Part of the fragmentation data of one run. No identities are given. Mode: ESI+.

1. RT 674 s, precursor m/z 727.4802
727.4803[1.00];580.3543[0.11];456.2247[0.10];725.5324[0.08];363.2137[0.06];585.4781[0.06];724.5139[0.06];233.1287[0.05];706.4929[0.05];707.4943[0.05];579.3491[0.05];328.0891[0.05];255.2302[0.05];319.1771[0.05]

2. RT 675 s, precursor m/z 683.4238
308.2936[1.00];479.2292[0.49];309.2969[0.48];453.2229[0.33];259.2335[0.31];579.3549[0.25];613.5212[0.22];353.1082[0.21];225.0491[0.21];249.1324[0.20];510.4639[0.20];353.0909[0.19];454.2208[0.19];606.3743[0.19]

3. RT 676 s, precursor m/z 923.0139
923.0183[1.00];744.9757[0.09];291.0672[0.09];203.1303[0.09];831.2617[0.09];431.9530[0.08];549.0084[0.08];502.0585[0.08];574.5372[0.07];789.9832[0.07];356.0724[0.07];403.3808[0.07];414.9500[0.07];455.0753[0.06]

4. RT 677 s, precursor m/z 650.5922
308.2960[1.00];190.1744[0.28];283.1808[0.28];284.1792[0.25];285.1812[0.22];227.1133[0.21];231.0739[0.20];376.3639[0.20];253.2017[0.17];225.0888[0.17];309.2955[0.17];229.1919[0.15];218.0785[0.15];369.3098[0.14]

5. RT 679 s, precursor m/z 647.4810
225.0908[1.00];227.1072[0.38];251.1065[0.33];239.1120[0.30];197.0935[0.15];183.1172[0.14];187.0737[0.14];203.1877[0.11];259.1638[0.11];292.1957[0.11];565.4028[0.11];252.1105[0.10];444.3168[0.10];265.1247[0.09]

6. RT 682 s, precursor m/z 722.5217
551.3239[1.00];607.3836[0.68];685.4337[0.59];495.2640[0.48];608.4009[0.40];580.3682[0.36];579.3556[0.30];663.4448[0.26];719.4171[0.26];705.4915[0.26];496.2717[0.25];552.3267[0.25];706.4991[0.22];720.4266[0.20]

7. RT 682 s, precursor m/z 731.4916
728.4829[1.00];727.4862[0.51];687.4347[0.47];729.4950[0.25];647.4247[0.17];377.3151[0.14];496.2690[0.14];450.2901[0.12];686.4409[0.12];729.6157[0.12];562.3422[0.12];187.1468[0.12];295.1158[0.11];211.1873[0.11]

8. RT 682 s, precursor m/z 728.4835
685.4326[1.00];728.4819[0.63];686.4309[0.43];687.4483[0.10];581.3674[0.09];647.4391[0.09];726.4108[0.07];258.1308[0.06];498.2804[0.06];551.3252[0.06];325.1631[0.05];506.4672[0.05];327.0744[0.05];611.0518[0.04]

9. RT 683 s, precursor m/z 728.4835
685.4359[1.00];728.4807[0.90];686.4384[0.46];688.4467[0.09];553.3262[0.09];685.5415[0.09];703.4391[0.07];687.4359[0.06];726.5527[0.06];681.3608[0.06];496.2559[0.05];500.2885[0.05];675.4584[0.05];679.4575[0.05]

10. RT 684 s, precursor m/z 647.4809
225.0931[1.00];251.1082[0.41];227.1043[0.22];197.0947[0.22];183.0783[0.17];209.0958[0.16];228.1081[0.14];263.1001[0.12];211.0739[0.11];253.1197[0.11];187.0758[0.10];213.0935[0.09];199.1489[0.09];181.0658[0.09]

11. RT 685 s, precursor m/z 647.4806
225.0903[1.00];251.1056[0.58];227.1029[0.45];187.0769[0.44];181.0697[0.21];226.0951[0.21];647.4841[0.20];265.1237[0.18];239.1053[0.18];197.0972[0.17];240.1091[0.17];279.1341[0.16];263.1046[0.15];195.1199[0.14]

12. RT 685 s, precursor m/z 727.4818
727.4814[1.00];685.4331[0.20];686.4237[0.06];708.5182[0.04];571.4990[0.04];551.3190[0.03];552.3478[0.03];706.5266[0.03];263.1791[0.03];608.3951[0.03];664.4380[0.03];496.2683[0.02];552.4220[0.02];501.4241[0.02]

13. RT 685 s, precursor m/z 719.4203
705.4969[1.00];719.4139[0.56];579.3640[0.41];495.2657[0.31];706.4976[0.24];607.3840[0.19];551.3273[0.17];420.2395[0.10];648.4555[0.09];663.4706[0.09];439.1968[0.09];549.3396[0.09];476.2803[0.08];453.2142[0.07]

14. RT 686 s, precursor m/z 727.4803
727.4803[1.00];580.3615[0.07];495.2631[0.05];685.4235[0.05];686.4264[0.05];581.3789[0.05];608.3912[0.03];710.5366[0.02];327.0825[0.02];420.3481[0.02];665.4748[0.02];496.2636[0.02];708.5162[0.02];290.2414[0.02]

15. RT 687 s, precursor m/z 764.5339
705.4955[1.00];579.3568[0.51];706.5003[0.35];184.1092[0.14];761.6065[0.13];246.2246[0.13];621.4132[0.13];760.5757[0.13];215.0847[0.12];336.3262[0.12];453.2132[0.11];328.0877[0.11];599.3535[0.11];501.3852[0.10]

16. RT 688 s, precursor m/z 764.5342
705.4999[1.00];706.5030[0.54];579.3618[0.38];580.3673[0.24];551.3325[0.18];453.2218[0.17];305.0885[0.14];371.2470[0.13];301.0788[0.12];607.3654[0.12];510.4691[0.12];761.5718[0.11];318.2750[0.11];427.2769[0.11]

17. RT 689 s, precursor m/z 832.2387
355.0694[1.00];829.6139[0.44];239.0947[0.32];299.0600[0.27];357.0638[0.26];830.6103[0.24];221.0860[0.19];489.0535[0.17];359.0263[0.15];225.0425[0.15];356.0674[0.15];429.0846[0.14];281.0483[0.13];326.9625[0.13]

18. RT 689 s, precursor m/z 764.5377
705.4965[1.00];579.3516[0.34];706.4979[0.27];580.3568[0.27];453.2162[0.21];707.5200[0.16];479.4211[0.15];760.6006[0.13];762.5663[0.12];386.3279[0.12];614.4563[0.10];749.5449[0.10];592.3452[0.09];599.2520[0.09]

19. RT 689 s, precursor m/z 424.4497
424.4541[1.00];421.4549[0.09];422.4309[0.09];422.2883[0.09];313.3329[0.07];200.2103[0.07];368.3949[0.06];369.3879[0.05]

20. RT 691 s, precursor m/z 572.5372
312.3229[1.00];502.4962[0.97];306.2742[0.29];434.4324[0.28];474.4691[0.21];313.3415[0.21];503.4959[0.19];569.5057[0.18];234.1346[0.15];427.2148[0.13];235.2728[0.13];501.4027[0.13];558.6034[0.13];446.4298[0.12]

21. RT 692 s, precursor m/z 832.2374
355.0694[1.00];299.0603[0.43];356.0656[0.27];359.0272[0.27];239.0926[0.23];300.0636[0.17];357.0686[0.17];281.0478[0.15];415.0352[0.14];241.0906[0.14];221.0841[0.12];416.0378[0.12];225.0420[0.10];429.0879[0.10]

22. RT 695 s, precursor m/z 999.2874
355.0722[1.00];359.0276[0.82];372.1133[0.71];371.0994[0.66];356.0646[0.61];373.0768[0.54];429.0865[0.52];299.0682[0.34];431.0840[0.29];357.0623[0.26];476.9898[0.21];239.0977[0.18];281.0545[0.18];301.0598[0.17]

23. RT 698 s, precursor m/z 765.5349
579.3619[1.00];705.5038[0.84];706.4954[0.53];453.2029[0.29];727.4786[0.23];695.4967[0.16];285.2610[0.15];728.4817[0.13];327.0733[0.12];762.3710[0.12];319.2749[0.11];339.1748[0.11];684.4388[0.11];422.1941[0.11]

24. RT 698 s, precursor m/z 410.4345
410.4365[1.00];408.3571[0.10];243.1713[0.04];259.0919[0.04];408.4232[0.03]

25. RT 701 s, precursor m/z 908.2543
355.0720[1.00];240.0986[0.61];356.0658[0.58];299.0642[0.43];239.0965[0.42];429.0888[0.42];357.0657[0.38];341.0181[0.35];359.0293[0.31];283.0479[0.29];360.0243[0.24];224.0829[0.23];285.0052[0.19];431.0929[0.15]

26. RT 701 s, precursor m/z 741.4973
741.4965[1.00];739.5780[0.19];704.4193[0.16];722.4793[0.15];709.2792[0.15];234.1232[0.15];413.3148[0.14];354.2590[0.14];681.0068[0.14];337.1556[0.14];362.3632[0.14];323.2667[0.13];739.7587[0.13];739.5408[0.12]

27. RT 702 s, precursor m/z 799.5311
799.5294[1.00];769.5032[0.21];432.3627[0.12];767.5151[0.12];241.1867[0.12];362.3363[0.11];768.5008[0.10];264.0350[0.10];727.4745[0.10];741.6417[0.09];459.0860[0.09];345.1027[0.08];577.1131[0.07];545.4578[0.07]

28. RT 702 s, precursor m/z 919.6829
919.6734[1.00];310.2857[0.66];579.3579[0.36];637.3993[0.30];311.2813[0.25];297.1909[0.23];482.3693[0.23];319.2263[0.22];915.6291[0.22];917.5719[0.19];796.4910[0.18];424.3206[0.17];600.2820[0.17];601.3814[0.16]

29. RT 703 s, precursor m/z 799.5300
799.5261[1.00];195.0016[0.20];490.2119[0.14];531.0480[0.11];352.1308[0.10];312.2931[0.10];455.3250[0.09];604.5397[0.09];290.2912[0.09];234.1761[0.09];323.3049[0.09];388.2606[0.09];213.1566[0.08];718.4418[0.08]

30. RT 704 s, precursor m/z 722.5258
705.4930[1.00];579.3593[0.91];706.5040[0.59];453.2213[0.53];580.3647[0.24];454.2173[0.20];720.4988[0.19];593.3729[0.18];467.2445[0.17];429.1454[0.17];707.5225[0.13];515.4749[0.13];343.2162[0.12];581.3665[0.12]

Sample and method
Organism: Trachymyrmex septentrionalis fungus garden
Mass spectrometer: maXis
Sample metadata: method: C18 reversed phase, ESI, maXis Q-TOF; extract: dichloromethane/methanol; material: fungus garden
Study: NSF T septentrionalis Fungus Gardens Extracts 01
